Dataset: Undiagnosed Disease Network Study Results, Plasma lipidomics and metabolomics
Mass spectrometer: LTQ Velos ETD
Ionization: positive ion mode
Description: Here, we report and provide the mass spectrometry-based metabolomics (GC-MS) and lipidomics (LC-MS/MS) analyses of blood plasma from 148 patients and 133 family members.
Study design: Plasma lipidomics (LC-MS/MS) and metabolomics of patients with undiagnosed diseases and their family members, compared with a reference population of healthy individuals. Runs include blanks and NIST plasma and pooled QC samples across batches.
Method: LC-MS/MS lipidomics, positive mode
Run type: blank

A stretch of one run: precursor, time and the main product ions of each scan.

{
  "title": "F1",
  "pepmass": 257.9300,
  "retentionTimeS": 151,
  "mass": [84.1148, 125.1037, 128.1220, 146.9039, 156.1261, 168.8278, 175.9929, 196.9411, 198.0724, 200.1600, 214.9034, 228.2451, 240.1751, 241.2427],
  "rel": [51, 114, 53, 70, 82, 71, 68, 148, 222, 81, 151, 81, 609, 1000]
}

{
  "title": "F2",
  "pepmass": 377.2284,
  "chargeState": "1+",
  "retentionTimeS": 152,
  "mass": [108.9748, 260.9197, 278.8625, 289.1817, 303.2041, 316.8715, 331.2799, 333.0899, 337.1235, 342.1378, 349.1699, 350.1736, 359.1699, 360.2144],
  "rel": [104, 319, 145, 201, 159, 703, 121, 196, 111, 138, 186, 111, 1000, 403]
}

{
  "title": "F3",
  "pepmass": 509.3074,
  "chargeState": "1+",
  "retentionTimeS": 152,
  "mass": [95.8672, 96.9043, 127.9174, 151.8772, 175.9477, 261.8686, 305.1815, 370.1205, 423.4942, 490.9508],
  "rel": [436, 429, 519, 477, 531, 499, 477, 555, 495, 1000]
}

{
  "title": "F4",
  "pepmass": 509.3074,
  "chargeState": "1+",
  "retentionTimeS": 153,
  "mass": [277.1383, 340.2564, 383.3304, 389.1708, 407.2273, 421.1624, 423.9404, 449.0623, 449.9473, 451.0843, 465.0389, 474.6995, 491.2903, 492.3533],
  "rel": [202, 172, 205, 203, 190, 275, 335, 863, 266, 340, 316, 178, 1000, 349]
}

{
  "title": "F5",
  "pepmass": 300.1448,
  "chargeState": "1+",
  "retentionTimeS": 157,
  "mass": [109.1172, 129.1022, 137.1486, 146.1232, 172.0989, 184.1047, 227.0986, 239.1276, 242.0474, 254.1927, 258.8034, 264.1214, 282.3125, 283.2159],
  "rel": [61, 79, 62, 116, 94, 120, 76, 67, 49, 139, 124, 98, 566, 1000]
}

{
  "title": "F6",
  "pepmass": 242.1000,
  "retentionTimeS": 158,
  "mass": [106.0650, 202.8866, 242.0961],
  "rel": [8, 9, 1000]
}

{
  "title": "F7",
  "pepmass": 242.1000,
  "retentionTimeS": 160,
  "mass": [129.0721, 156.1320, 169.0420, 180.9166, 182.1078, 185.1530, 192.1070, 196.2303, 198.2489, 206.0758, 209.9287, 214.2363, 224.2190, 225.1482],
  "rel": [36, 84, 115, 41, 204, 149, 42, 118, 77, 82, 132, 299, 1000, 149]
}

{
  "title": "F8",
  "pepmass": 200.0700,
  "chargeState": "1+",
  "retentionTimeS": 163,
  "mass": [100.1145, 112.0304, 114.1442, 138.0700, 140.0579, 158.8508, 166.0889, 168.1415, 181.0673, 182.1615],
  "rel": [148, 45, 86, 312, 277, 387, 52, 123, 86, 1000]
}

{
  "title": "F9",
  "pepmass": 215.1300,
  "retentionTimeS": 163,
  "mass": [214.0898, 214.2166, 214.9514, 215.0623, 215.0849, 215.1256, 215.1586, 215.1685, 215.1868, 215.2071],
  "rel": [114, 10, 5, 5, 102, 1000, 5, 7, 7, 7]
}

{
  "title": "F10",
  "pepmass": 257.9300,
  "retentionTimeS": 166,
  "mass": [85.9532, 109.0724, 149.8908, 157.0792, 161.9335, 169.1269, 173.1642, 197.1465, 200.2292, 213.2012, 223.2294, 229.9421, 241.1026, 243.2773],
  "rel": [70, 99, 117, 208, 94, 77, 59, 95, 167, 167, 103, 197, 1000, 276]
}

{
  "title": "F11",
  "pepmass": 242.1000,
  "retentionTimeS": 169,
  "mass": [201.0689, 202.8853, 242.0960],
  "rel": [8, 7, 1000]
}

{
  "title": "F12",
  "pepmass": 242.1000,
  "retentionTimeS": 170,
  "mass": [98.0041, 155.1281, 156.0386, 168.1370, 181.0523, 183.0683, 196.0787, 197.0974, 199.9252, 200.9774, 209.9884, 214.2068, 223.1860, 225.1327],
  "rel": [215, 239, 150, 261, 357, 351, 159, 217, 214, 197, 263, 288, 149, 1000]
}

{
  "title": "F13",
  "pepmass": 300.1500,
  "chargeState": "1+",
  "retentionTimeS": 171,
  "mass": [88.0397, 165.0180, 212.1012, 213.2049, 221.2318, 225.8549, 239.8975, 241.0430, 254.1621, 255.1646, 262.9856, 281.2051, 282.2042, 283.1340],
  "rel": [59, 45, 119, 103, 52, 49, 123, 75, 44, 56, 51, 49, 553, 1000]
}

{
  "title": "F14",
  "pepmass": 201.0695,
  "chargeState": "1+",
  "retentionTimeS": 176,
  "mass": [88.0600, 95.1126, 99.0931, 113.9526, 115.0803, 127.0005, 141.0466, 155.1415, 159.1521, 159.9367, 165.9850, 168.9058, 183.0626],
  "rel": [354, 72, 32, 178, 52, 255, 656, 497, 171, 663, 194, 57, 1000]
}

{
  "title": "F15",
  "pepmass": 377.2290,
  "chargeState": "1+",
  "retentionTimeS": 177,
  "mass": [169.0740, 194.9814, 229.2575, 278.8762, 292.9595, 296.9500, 307.2024, 316.8017, 334.9638, 341.1183, 350.0437, 358.9101, 360.0682, 368.1136],
  "rel": [138, 137, 91, 186, 86, 100, 79, 622, 61, 129, 133, 1000, 272, 81]
}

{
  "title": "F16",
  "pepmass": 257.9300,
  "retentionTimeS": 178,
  "mass": [98.9751, 142.1591, 172.9440, 186.0581, 257.9330],
  "rel": [421, 312, 175, 208, 1000]
}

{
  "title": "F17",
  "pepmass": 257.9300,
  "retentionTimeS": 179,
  "mass": [142.0382, 158.1047, 169.2011, 169.9854, 173.9306, 181.1033, 198.0414, 199.1242, 211.0700, 212.0475, 215.0135, 239.0963, 240.2829, 241.0994],
  "rel": [336, 96, 84, 95, 166, 89, 76, 151, 77, 176, 160, 451, 994, 1000]
}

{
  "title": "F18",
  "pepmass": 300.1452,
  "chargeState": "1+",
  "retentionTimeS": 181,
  "mass": [121.0395, 138.0108, 160.8271, 181.1539, 193.1283, 200.8130, 213.2488, 226.1447, 240.2285, 242.1628, 259.1469, 266.0787, 282.1452, 283.2038],
  "rel": [157, 94, 104, 102, 70, 99, 65, 65, 114, 196, 74, 125, 1000, 898]
}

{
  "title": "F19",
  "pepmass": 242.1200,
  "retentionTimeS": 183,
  "mass": [106.0647, 201.0687, 242.1208],
  "rel": [9, 5, 1000]
}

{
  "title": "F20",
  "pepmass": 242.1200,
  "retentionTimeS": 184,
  "mass": [87.0791, 154.0738, 156.1175, 164.1074, 182.0812, 183.0624, 196.1520, 200.2196, 201.1095, 206.0417, 210.2267, 214.2194, 224.1299, 225.1869],
  "rel": [166, 78, 60, 283, 734, 171, 387, 186, 167, 113, 169, 209, 1000, 512]
}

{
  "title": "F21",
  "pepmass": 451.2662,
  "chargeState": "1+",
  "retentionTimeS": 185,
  "mass": [143.1763, 149.9376, 320.0717, 321.2755, 365.8687, 377.3146, 379.0740, 390.1451, 391.1724, 409.1951, 410.8393, 415.2897, 433.2726, 434.2641],
  "rel": [155, 145, 188, 137, 263, 225, 281, 199, 363, 204, 131, 196, 1000, 197]
}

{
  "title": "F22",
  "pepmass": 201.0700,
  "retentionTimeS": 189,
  "mass": [71.0840, 79.0565, 94.9440, 114.0816, 118.0008, 129.1105, 140.9987, 155.1418, 157.1248, 158.9794, 160.0058, 173.0002, 183.1142, 184.1039],
  "rel": [111, 169, 191, 115, 314, 150, 640, 120, 422, 382, 890, 217, 1000, 119]
}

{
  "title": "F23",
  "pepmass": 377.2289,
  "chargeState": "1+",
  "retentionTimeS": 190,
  "mass": [98.8750, 267.2829, 278.9854, 289.1818, 303.0496, 316.9009, 318.1390, 319.1850, 319.9100, 333.1925, 337.0349, 350.1484, 359.0557, 360.1721],
  "rel": [80, 99, 104, 91, 113, 466, 96, 96, 69, 145, 77, 89, 1000, 168]
}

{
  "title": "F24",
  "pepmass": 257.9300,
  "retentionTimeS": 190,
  "mass": [98.9753, 142.1594, 186.0590, 214.9542, 238.8797, 257.9328],
  "rel": [290, 315, 139, 257, 156, 1000]
}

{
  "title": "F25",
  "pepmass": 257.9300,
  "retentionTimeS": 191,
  "mass": [131.0975, 140.9991, 142.1814, 144.1251, 169.2137, 170.0751, 172.1622, 212.1869, 215.1516, 229.0219, 230.1797, 239.2882, 240.2356, 241.1163],
  "rel": [133, 88, 483, 146, 135, 153, 185, 182, 132, 127, 136, 301, 1000, 830]
}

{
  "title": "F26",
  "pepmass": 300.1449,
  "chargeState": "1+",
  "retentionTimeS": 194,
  "mass": [144.8628, 172.1645, 209.1162, 212.1243, 234.0892, 241.0777, 255.2025, 258.1548, 259.2223, 264.1663, 268.2258, 282.2439, 283.1816, 291.3421],
  "rel": [113, 318, 67, 88, 72, 141, 96, 99, 205, 89, 109, 1000, 762, 98]
}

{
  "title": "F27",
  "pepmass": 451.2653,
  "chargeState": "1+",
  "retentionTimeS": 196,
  "mass": [267.1791, 319.2227, 337.1449, 353.1274, 389.3244, 391.1998, 393.1111, 410.1538, 415.3691, 432.6608, 433.3526, 434.1441, 441.7907, 442.9984],
  "rel": [343, 206, 226, 153, 223, 282, 364, 308, 156, 372, 1000, 317, 160, 297]
}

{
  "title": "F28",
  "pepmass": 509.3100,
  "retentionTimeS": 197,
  "mass": [114.8935, 194.1521, 253.1753, 255.2400, 301.6820, 349.9254, 402.6944, 439.3941, 490.9455, 491.2459],
  "rel": [317, 323, 345, 391, 367, 309, 291, 336, 1000, 401]
}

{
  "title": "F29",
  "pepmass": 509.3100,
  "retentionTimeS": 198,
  "mass": [293.0612, 373.2766, 411.1306, 435.0518, 448.9456, 449.8266, 451.0239, 452.7526, 464.8912, 491.1664, 492.5119, 497.5483, 500.6595, 502.2823],
  "rel": [185, 179, 244, 677, 821, 376, 413, 180, 413, 1000, 231, 246, 244, 146]
}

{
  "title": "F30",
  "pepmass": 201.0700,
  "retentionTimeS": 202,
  "mass": [88.1177, 100.0918, 109.0512, 113.9666, 126.9548, 142.0127, 142.9029, 155.0828, 167.0381, 173.2106, 183.8094],
  "rel": [687, 406, 93, 1000, 252, 132, 147, 626, 259, 246, 944]
}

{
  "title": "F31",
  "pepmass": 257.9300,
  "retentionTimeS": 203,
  "mass": [98.9752, 142.1594, 156.1743, 199.1135, 214.9531, 257.9328],
  "rel": [414, 448, 267, 126, 284, 1000]
}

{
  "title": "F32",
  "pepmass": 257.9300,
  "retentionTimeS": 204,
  "mass": [88.0954, 97.0056, 99.1031, 142.1387, 156.1716, 169.9419, 171.1152, 197.9273, 214.1353, 226.0880, 230.2330, 239.0868, 240.1440, 241.1807],
  "rel": [183, 335, 126, 193, 255, 388, 181, 253, 232, 261, 213, 464, 831, 1000]
}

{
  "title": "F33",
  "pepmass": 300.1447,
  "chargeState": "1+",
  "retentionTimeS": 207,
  "mass": [114.0581, 121.0022, 153.1860, 183.2161, 212.1028, 223.1936, 241.1155, 241.9386, 244.1670, 254.2734, 263.9706, 265.3092, 282.2520, 283.2054],
  "rel": [88, 106, 107, 175, 110, 126, 69, 107, 80, 163, 258, 141, 885, 1000]
}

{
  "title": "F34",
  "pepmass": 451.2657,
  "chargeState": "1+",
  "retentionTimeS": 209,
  "mass": [307.0775, 321.0623, 349.1761, 361.1774, 363.2066, 366.0398, 389.0310, 390.9823, 392.6540, 393.2679, 419.2604, 433.2182, 434.2311, 435.2794],
  "rel": [83, 85, 68, 74, 73, 79, 88, 239, 163, 143, 73, 1000, 172, 121]
}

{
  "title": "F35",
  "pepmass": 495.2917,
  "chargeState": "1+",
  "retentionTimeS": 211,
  "mass": [221.2171, 381.0613, 431.3565, 433.4710, 435.2382, 436.2265, 437.4895, 439.2303, 440.2700, 454.1127, 459.1324, 461.2988, 477.2939, 478.1764],
  "rel": [208, 247, 120, 112, 623, 191, 215, 1000, 120, 123, 170, 134, 866, 365]
}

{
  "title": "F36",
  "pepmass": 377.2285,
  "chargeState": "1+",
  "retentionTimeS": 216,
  "mass": [113.0341, 242.9577, 260.2763, 271.2378, 278.9338, 316.8857, 319.1737, 332.8969, 334.7777, 345.0664, 349.8612, 358.9694, 360.0867, 361.0489],
  "rel": [199, 181, 143, 148, 250, 914, 157, 175, 325, 111, 255, 1000, 269, 291]
}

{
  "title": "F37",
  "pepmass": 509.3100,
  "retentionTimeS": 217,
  "mass": [379.3090, 411.1176, 419.1440, 421.4577, 423.9697, 431.2702, 433.2697, 449.1219, 450.2660, 451.4673, 474.0920, 491.1743, 496.8153, 497.9570],
  "rel": [141, 354, 289, 274, 182, 152, 187, 429, 417, 256, 238, 1000, 272, 363]
}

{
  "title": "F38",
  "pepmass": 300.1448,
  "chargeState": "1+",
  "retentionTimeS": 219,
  "mass": [135.0570, 138.0379, 168.0846, 212.0736, 240.9993, 243.1159, 254.0625, 255.2404, 256.3184, 259.1741, 270.2337, 282.1466, 283.1049, 291.0666],
  "rel": [68, 61, 72, 68, 133, 86, 204, 58, 61, 251, 135, 1000, 895, 106]
}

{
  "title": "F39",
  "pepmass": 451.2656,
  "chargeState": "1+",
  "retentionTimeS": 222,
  "mass": [171.0563, 347.0562, 365.8963, 377.2428, 391.0219, 391.8476, 393.0830, 407.0134, 410.0484, 415.3521, 416.3159, 433.1497, 434.0342, 442.7234],
  "rel": [87, 86, 90, 92, 153, 191, 134, 122, 112, 174, 95, 1000, 155, 115]
}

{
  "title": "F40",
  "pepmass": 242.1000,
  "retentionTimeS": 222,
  "mass": [106.0645, 201.0690, 242.0961],
  "rel": [8, 7, 1000]
}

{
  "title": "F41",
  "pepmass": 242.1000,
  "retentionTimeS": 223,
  "mass": [88.0727, 113.0035, 129.1399, 153.0320, 153.9607, 182.0714, 185.1186, 197.1023, 197.9942, 200.0687, 210.1394, 214.2447, 224.1448, 225.2205],
  "rel": [413, 71, 90, 103, 103, 228, 158, 136, 71, 143, 149, 239, 1000, 369]
}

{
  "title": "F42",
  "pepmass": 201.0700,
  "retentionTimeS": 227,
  "mass": [71.0718, 100.0141, 101.0784, 114.0667, 120.9990, 127.1498, 128.9072, 140.8827, 157.0519, 158.0731, 159.8821, 168.9644, 178.0192, 183.0815],
  "rel": [67, 67, 46, 409, 35, 131, 63, 332, 253, 134, 1000, 288, 83, 389]
}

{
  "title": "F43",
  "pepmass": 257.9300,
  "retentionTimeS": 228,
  "mass": [111.0191, 142.0993, 143.1221, 144.0102, 149.0986, 156.1303, 170.0855, 198.0560, 198.8770, 226.0417, 230.1864, 239.1991, 240.2159, 241.1925],
  "rel": [181, 227, 162, 97, 107, 138, 78, 99, 119, 178, 82, 122, 1000, 569]
}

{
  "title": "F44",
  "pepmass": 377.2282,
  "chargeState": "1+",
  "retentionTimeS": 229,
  "mass": [144.0629, 256.8934, 260.8623, 261.0437, 274.8907, 278.8523, 279.0540, 296.8635, 304.8680, 316.8181, 316.8973, 334.8289, 340.8269, 358.8392],
  "rel": [103, 87, 335, 385, 160, 1000, 195, 746, 89, 282, 125, 103, 163, 138]
}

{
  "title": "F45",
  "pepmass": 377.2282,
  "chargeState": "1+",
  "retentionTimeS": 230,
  "mass": [123.1404, 153.1461, 221.1444, 245.1331, 259.3027, 303.2834, 315.2342, 317.0150, 333.0153, 335.2421, 345.3008, 355.1588, 359.0813, 360.1488],
  "rel": [264, 97, 108, 135, 123, 126, 223, 965, 111, 119, 135, 137, 1000, 605]
}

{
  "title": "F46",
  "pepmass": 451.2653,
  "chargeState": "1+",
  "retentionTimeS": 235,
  "mass": [258.0460, 277.1682, 293.3300, 331.1574, 366.1783, 391.1531, 393.2485, 405.0874, 407.9158, 408.6861, 410.2061, 415.2587, 433.2466, 434.1404],
  "rel": [111, 66, 68, 65, 144, 246, 65, 74, 78, 90, 127, 230, 1000, 126]
}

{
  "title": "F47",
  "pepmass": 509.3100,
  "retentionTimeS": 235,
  "mass": [95.0875, 96.8640, 156.8235, 185.1710, 190.0952, 196.9658, 276.9201, 298.7434, 343.3108, 429.0951, 475.5318, 490.9436],
  "rel": [306, 305, 255, 255, 320, 345, 270, 272, 284, 297, 321, 1000]
}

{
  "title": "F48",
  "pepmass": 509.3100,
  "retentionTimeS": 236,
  "mass": [424.0803, 427.1003, 435.4499, 442.4895, 449.2255, 450.1311, 451.2067, 462.4914, 465.2658, 468.1212, 477.3969, 491.2783, 492.1847, 500.8567],
  "rel": [165, 150, 156, 161, 374, 197, 590, 123, 172, 119, 201, 1000, 142, 187]
}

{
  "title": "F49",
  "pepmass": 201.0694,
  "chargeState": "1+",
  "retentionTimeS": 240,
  "mass": [67.0933, 71.0022, 82.9975, 88.1220, 100.1171, 114.1313, 115.0372, 129.0058, 140.9334, 142.0313, 159.8311, 169.2115, 173.0316, 183.1030],
  "rel": [74, 81, 79, 1000, 74, 97, 116, 139, 70, 125, 620, 176, 141, 397]
}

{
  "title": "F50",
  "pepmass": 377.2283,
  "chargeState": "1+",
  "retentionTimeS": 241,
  "mass": [123.1010, 151.0779, 229.0904, 249.1384, 278.8195, 316.8007, 317.8858, 319.0112, 330.2743, 331.3958, 341.3589, 345.0397, 359.2697, 360.2148],
  "rel": [106, 152, 196, 150, 267, 368, 219, 108, 101, 121, 146, 150, 1000, 151]
}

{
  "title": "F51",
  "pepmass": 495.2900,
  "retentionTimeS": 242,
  "mass": [123.0301, 212.8299, 249.2829, 361.3658, 367.0702, 375.1062, 379.2359, 397.1336, 408.3724, 435.0642, 436.0675, 437.2092, 439.2251, 477.2027],
  "rel": [152, 428, 146, 141, 158, 156, 158, 395, 202, 822, 284, 434, 445, 1000]
}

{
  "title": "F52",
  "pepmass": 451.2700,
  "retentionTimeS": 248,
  "mass": [122.9538, 325.1213, 365.9466, 387.1740, 388.9016, 391.1627, 392.0424, 393.1224, 405.3846, 410.3799, 415.0776, 432.6646, 433.3602, 442.1986],
  "rel": [160, 130, 130, 249, 273, 423, 118, 297, 160, 159, 170, 446, 1000, 113]
}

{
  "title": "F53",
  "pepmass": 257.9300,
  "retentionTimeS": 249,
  "mass": [129.0015, 138.0233, 142.1348, 156.0158, 177.9925, 211.2196, 213.9707, 215.1597, 225.0793, 226.1981, 230.1472, 239.2427, 240.2198, 241.1175],
  "rel": [55, 58, 77, 136, 60, 65, 105, 143, 114, 174, 78, 146, 596, 1000]
}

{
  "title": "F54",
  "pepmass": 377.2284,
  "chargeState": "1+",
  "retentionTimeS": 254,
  "mass": [154.9819, 192.9405, 221.1540, 227.0655, 249.1341, 278.8917, 288.1831, 316.9127, 319.2285, 324.2275, 332.9186, 335.2852, 359.1679, 360.1347],
  "rel": [94, 84, 86, 112, 89, 191, 112, 503, 253, 96, 103, 83, 1000, 285]
}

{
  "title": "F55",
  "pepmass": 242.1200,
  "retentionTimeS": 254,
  "mass": [106.0649, 214.2177, 242.1208],
  "rel": [9, 5, 1000]
}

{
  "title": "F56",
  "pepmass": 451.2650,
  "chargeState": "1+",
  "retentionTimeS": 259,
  "mass": [351.6646, 352.9648, 369.2297, 374.3229, 391.1055, 393.1005, 394.1285, 405.2439, 410.0231, 415.1339, 419.1671, 433.2749, 434.4850, 442.9010],
  "rel": [115, 109, 83, 139, 302, 135, 100, 214, 116, 369, 85, 1000, 84, 112]
}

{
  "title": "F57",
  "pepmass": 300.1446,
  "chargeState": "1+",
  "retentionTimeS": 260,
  "mass": [81.0272, 177.0747, 222.2100, 229.1533, 236.1384, 240.1053, 240.9437, 254.2472, 255.8789, 265.2771, 268.0648, 269.1001, 282.1960, 283.1595],
  "rel": [50, 108, 78, 51, 92, 294, 198, 172, 110, 121, 72, 75, 1000, 602]
}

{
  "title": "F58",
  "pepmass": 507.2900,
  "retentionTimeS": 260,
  "mass": [121.9917, 123.0420, 132.9329, 173.9498, 184.1324, 197.0774, 199.1850, 211.0947, 213.0444, 268.8399, 314.8999, 387.1314, 488.9477],
  "rel": [253, 434, 223, 276, 233, 419, 231, 285, 232, 217, 259, 472, 1000]
}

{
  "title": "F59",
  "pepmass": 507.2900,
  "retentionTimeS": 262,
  "mass": [122.9751, 359.1973, 387.0074, 419.2647, 421.8348, 425.2710, 445.0494, 447.0762, 449.0869, 465.2699, 471.4036, 488.5665, 489.3469, 498.3654],
  "rel": [233, 187, 359, 539, 237, 151, 235, 1000, 203, 222, 184, 797, 900, 310]
}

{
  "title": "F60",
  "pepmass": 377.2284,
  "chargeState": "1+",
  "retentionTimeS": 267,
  "mass": [193.1161, 211.0809, 260.9524, 262.1003, 278.7659, 316.9948, 321.1196, 332.9349, 341.3146, 342.1062, 345.2727, 348.0134, 359.0712, 360.3358],
  "rel": [62, 81, 61, 76, 166, 662, 66, 126, 95, 112, 163, 61, 1000, 129]
}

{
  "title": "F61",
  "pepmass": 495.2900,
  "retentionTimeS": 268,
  "mass": [165.0526, 253.0821, 335.1405, 379.1225, 421.1917, 435.1569, 436.1294, 437.2719, 439.1011, 451.2630, 459.1013, 477.2255, 478.1177, 487.2112],
  "rel": [97, 101, 107, 93, 252, 326, 309, 178, 645, 134, 310, 1000, 246, 193]
}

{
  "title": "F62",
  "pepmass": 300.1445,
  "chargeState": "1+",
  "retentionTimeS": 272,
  "mass": [114.0977, 122.9912, 138.9520, 140.0417, 156.9237, 168.0401, 225.0798, 228.8225, 265.3075, 268.1168, 272.0363, 282.2375, 283.1464, 283.9263],
  "rel": [110, 106, 108, 86, 111, 102, 223, 129, 161, 256, 166, 727, 1000, 205]
}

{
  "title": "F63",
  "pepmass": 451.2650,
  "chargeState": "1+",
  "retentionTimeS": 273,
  "mass": [179.1093, 263.1587, 279.3362, 335.0503, 353.0982, 363.0966, 377.3165, 391.0937, 392.2698, 393.2881, 405.2336, 419.1425, 433.2416, 434.0718],
  "rel": [152, 125, 216, 138, 115, 188, 151, 268, 118, 260, 141, 137, 1000, 158]
}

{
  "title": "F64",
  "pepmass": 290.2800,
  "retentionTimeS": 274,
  "mass": [167.0172, 169.0928, 179.0142, 219.0347, 227.1070, 231.0740, 232.0410, 232.9008, 245.1336, 255.0945, 262.1023, 269.9447, 272.2385, 273.1315],
  "rel": [35, 157, 28, 30, 207, 77, 66, 27, 47, 50, 34, 29, 194, 1000]
}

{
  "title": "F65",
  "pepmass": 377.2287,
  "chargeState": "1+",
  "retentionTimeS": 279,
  "mass": [149.0813, 248.2608, 264.9058, 271.2686, 273.2908, 278.8708, 316.9032, 317.8059, 319.0768, 331.2738, 333.1469, 334.8896, 359.0726, 360.2079],
  "rel": [65, 52, 77, 51, 65, 88, 313, 153, 114, 67, 68, 66, 1000, 312]
}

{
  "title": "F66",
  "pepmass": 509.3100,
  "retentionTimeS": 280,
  "mass": [132.8429, 137.0749, 227.8560, 246.1221, 377.8439, 387.9335, 490.9424, 491.9669],
  "rel": [322, 271, 291, 363, 301, 289, 1000, 344]
}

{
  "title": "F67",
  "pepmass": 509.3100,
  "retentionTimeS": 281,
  "mass": [239.1606, 328.8934, 404.2723, 407.8615, 410.9119, 421.3337, 449.1564, 450.0007, 450.9917, 473.1091, 475.2064, 491.2169, 492.2540, 497.3187],
  "rel": [223, 171, 158, 215, 379, 182, 954, 522, 299, 317, 291, 1000, 268, 348]
}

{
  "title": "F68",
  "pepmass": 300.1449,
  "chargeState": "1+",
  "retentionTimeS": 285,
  "mass": [111.0841, 114.1076, 178.9307, 181.1448, 185.1439, 212.1766, 226.0504, 240.2277, 241.1401, 243.1186, 254.2651, 258.1696, 282.0080, 283.1307],
  "rel": [123, 181, 128, 75, 172, 86, 394, 273, 199, 81, 190, 100, 890, 1000]
}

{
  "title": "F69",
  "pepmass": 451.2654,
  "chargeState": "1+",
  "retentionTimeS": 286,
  "mass": [285.1732, 331.3636, 335.3477, 367.0704, 378.9023, 390.9494, 393.0119, 394.1541, 406.7807, 410.1247, 415.2456, 418.7903, 433.1977, 451.2694],
  "rel": [97, 106, 113, 167, 112, 116, 180, 140, 95, 146, 169, 275, 1000, 167]
}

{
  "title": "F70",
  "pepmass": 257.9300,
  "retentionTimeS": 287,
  "mass": [125.0175, 128.0664, 129.0849, 140.0978, 141.9721, 156.0683, 170.1186, 198.7759, 211.0461, 215.1086, 216.1663, 239.2047, 240.2567, 241.2018],
  "rel": [52, 69, 54, 109, 160, 192, 256, 86, 97, 70, 137, 447, 616, 1000]
}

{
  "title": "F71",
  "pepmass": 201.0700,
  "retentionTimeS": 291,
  "mass": [88.0698, 98.9893, 115.0850, 121.1340, 122.9690, 141.0299, 141.9489, 145.1080, 157.8802, 159.0996, 159.9859, 169.0290, 177.9005, 183.1478],
  "rel": [1000, 97, 369, 67, 104, 128, 262, 140, 103, 213, 690, 140, 113, 443]
}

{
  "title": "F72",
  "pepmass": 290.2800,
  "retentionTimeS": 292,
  "mass": [169.0242, 184.9406, 195.0276, 203.9676, 227.0087, 230.1114, 231.0406, 232.1670, 246.1106, 247.2002, 248.1696, 255.0288, 272.2707, 273.1017],
  "rel": [116, 22, 19, 20, 150, 19, 23, 16, 23, 17, 19, 64, 176, 1000]
}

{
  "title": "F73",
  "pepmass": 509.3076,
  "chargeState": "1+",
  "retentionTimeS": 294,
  "mass": [123.0110, 357.1410, 411.2022, 412.2195, 421.3123, 424.2885, 435.2111, 449.3430, 451.0545, 451.8756, 464.8625, 491.1923, 492.3222, 497.6733],
  "rel": [182, 234, 205, 123, 194, 129, 210, 456, 156, 126, 234, 1000, 258, 175]
}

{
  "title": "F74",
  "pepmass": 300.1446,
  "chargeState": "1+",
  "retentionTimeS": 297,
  "mass": [138.0218, 158.1494, 169.2213, 170.1870, 182.1857, 211.1280, 238.0557, 240.2791, 240.8940, 258.0848, 266.2993, 268.2646, 282.2504, 283.1844],
  "rel": [84, 96, 107, 118, 87, 186, 86, 120, 190, 172, 128, 143, 735, 1000]
}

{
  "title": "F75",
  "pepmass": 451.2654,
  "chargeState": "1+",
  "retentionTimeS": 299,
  "mass": [263.2563, 323.0296, 365.8758, 377.2300, 391.1089, 391.8495, 393.1611, 406.9836, 410.3343, 415.1935, 431.1200, 433.3189, 434.3505, 442.8212],
  "rel": [83, 51, 49, 58, 336, 78, 117, 55, 74, 99, 46, 1000, 105, 103]
}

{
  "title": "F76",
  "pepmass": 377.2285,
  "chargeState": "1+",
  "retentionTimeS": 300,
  "mass": [129.0411, 205.1915, 292.9398, 316.9117, 317.9798, 319.2261, 321.1813, 326.3375, 331.2494, 334.9551, 341.1778, 354.9111, 359.0978, 360.1514],
  "rel": [107, 105, 90, 553, 146, 258, 113, 182, 167, 191, 186, 148, 1000, 337]
}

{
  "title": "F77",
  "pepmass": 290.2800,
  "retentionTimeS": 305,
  "mass": [169.0784, 190.1505, 217.0604, 226.1421, 227.1285, 230.0944, 232.0872, 245.1212, 248.0185, 254.1227, 258.9450, 262.0721, 272.0806, 273.0914],
  "rel": [132, 24, 21, 45, 290, 81, 30, 48, 30, 20, 32, 32, 203, 1000]
}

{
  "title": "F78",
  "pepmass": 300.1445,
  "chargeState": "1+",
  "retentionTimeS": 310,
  "mass": [114.9663, 169.1710, 179.1617, 209.2232, 225.0347, 226.0161, 228.2203, 240.8593, 241.9445, 257.0539, 258.9483, 268.1522, 282.1237, 283.0934],
  "rel": [120, 164, 137, 152, 96, 111, 106, 202, 149, 112, 99, 117, 1000, 886]
}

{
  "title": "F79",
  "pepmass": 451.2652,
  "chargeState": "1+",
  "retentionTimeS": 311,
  "mass": [239.0193, 249.1270, 297.1136, 301.2864, 365.7728, 377.1960, 393.1548, 409.2159, 410.1118, 415.0651, 419.3396, 432.7480, 433.3686, 434.2957],
  "rel": [259, 281, 244, 252, 267, 227, 626, 341, 585, 254, 213, 923, 1000, 267]
}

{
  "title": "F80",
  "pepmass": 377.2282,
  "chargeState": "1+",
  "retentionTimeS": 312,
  "mass": [109.1199, 123.0975, 171.1909, 180.9719, 197.1498, 291.0012, 303.2917, 315.8621, 316.9462, 318.0492, 320.7244, 333.2284, 359.0735, 360.1279],
  "rel": [100, 139, 141, 91, 141, 96, 94, 130, 556, 129, 129, 157, 1000, 381]
}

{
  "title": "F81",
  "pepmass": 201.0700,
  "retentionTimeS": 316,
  "mass": [88.0370, 94.9299, 100.1401, 114.9714, 139.9522, 141.0978, 141.9968, 145.0397, 157.0192, 159.1557, 159.9492, 169.0294, 183.0371, 184.0460],
  "rel": [360, 108, 50, 65, 427, 79, 166, 91, 44, 368, 1000, 86, 259, 44]
}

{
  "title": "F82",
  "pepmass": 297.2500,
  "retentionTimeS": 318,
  "mass": [115.1053, 135.0616, 209.0815, 219.2039, 233.2784, 237.1218, 238.9922, 251.1451, 253.1733, 261.2931, 265.2022, 279.1692, 280.1344, 281.0970],
  "rel": [60, 51, 46, 63, 89, 150, 50, 60, 50, 73, 105, 1000, 120, 46]
}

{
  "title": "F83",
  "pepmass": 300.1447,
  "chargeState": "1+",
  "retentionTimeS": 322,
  "mass": [112.0187, 114.1453, 136.9818, 145.9919, 152.1659, 200.1292, 207.1673, 211.2353, 222.1601, 240.2079, 264.1178, 265.2252, 282.1892, 283.1234],
  "rel": [75, 161, 59, 86, 58, 116, 75, 57, 125, 123, 217, 167, 985, 1000]
}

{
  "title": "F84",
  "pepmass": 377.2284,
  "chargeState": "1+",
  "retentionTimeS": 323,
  "mass": [109.1205, 120.9810, 155.1458, 254.1086, 272.2451, 273.7711, 279.1519, 303.2200, 317.0242, 341.1873, 342.2177, 359.0696, 360.0651, 369.1892],
  "rel": [81, 102, 93, 148, 84, 82, 75, 101, 361, 146, 83, 1000, 79, 120]
}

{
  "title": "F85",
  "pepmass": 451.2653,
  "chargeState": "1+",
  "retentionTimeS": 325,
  "mass": [148.0158, 153.1199, 268.2943, 377.2108, 391.0854, 393.2628, 405.2270, 407.1465, 409.1875, 410.1535, 415.0539, 433.2981, 434.2454, 443.1944],
  "rel": [86, 94, 204, 140, 245, 244, 136, 199, 82, 280, 82, 1000, 102, 84]
}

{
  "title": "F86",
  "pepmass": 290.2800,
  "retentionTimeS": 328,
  "mass": [109.0052, 117.1446, 147.1921, 166.0861, 169.0688, 176.9004, 185.0905, 227.0471, 230.9272, 232.0550, 255.1013, 272.1910, 273.0368, 274.2609],
  "rel": [16, 19, 22, 17, 101, 24, 82, 267, 46, 35, 58, 181, 1000, 18]
}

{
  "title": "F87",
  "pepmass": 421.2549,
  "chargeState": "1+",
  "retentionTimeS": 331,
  "mass": [154.9291, 207.1153, 273.0615, 285.1021, 321.2128, 361.0517, 377.1646, 379.2502, 389.2429, 393.1797, 402.0588, 403.2887, 404.1998, 412.9941],
  "rel": [66, 65, 71, 69, 82, 364, 169, 119, 91, 73, 71, 1000, 66, 108]
}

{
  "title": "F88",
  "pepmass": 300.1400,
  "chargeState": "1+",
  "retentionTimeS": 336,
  "mass": [92.9698, 97.1081, 98.0977, 195.9146, 215.9988, 240.0075, 241.0785, 254.8076, 256.0312, 268.1381, 272.1640, 282.1742, 283.1354, 292.2334],
  "rel": [52, 52, 70, 86, 109, 230, 132, 73, 137, 283, 95, 976, 1000, 84]
}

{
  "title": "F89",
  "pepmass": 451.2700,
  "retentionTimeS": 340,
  "mass": [262.1944, 368.9440, 377.3400, 391.1726, 393.0917, 405.3739, 406.7751, 408.8872, 410.1505, 415.2788, 428.3021, 432.2882, 433.2412, 434.2714],
  "rel": [116, 130, 84, 352, 108, 105, 101, 95, 156, 150, 83, 196, 1000, 171]
}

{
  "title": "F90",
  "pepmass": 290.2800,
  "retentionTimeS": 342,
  "mass": [128.9248, 153.0022, 169.1281, 171.0869, 185.1518, 216.2613, 227.0037, 229.9828, 231.2415, 251.7339, 255.2496, 272.0723, 273.0825, 273.8861],
  "rel": [15, 14, 132, 24, 45, 14, 208, 21, 24, 15, 44, 142, 1000, 20]
}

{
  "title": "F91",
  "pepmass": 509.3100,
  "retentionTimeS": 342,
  "mass": [121.8995, 141.1078, 245.1471, 262.0363, 267.7038, 279.0533, 280.7093, 335.8410, 433.1938, 447.3780, 447.4175, 447.6783, 490.9477],
  "rel": [199, 229, 198, 220, 173, 187, 227, 210, 190, 177, 173, 285, 1000]
}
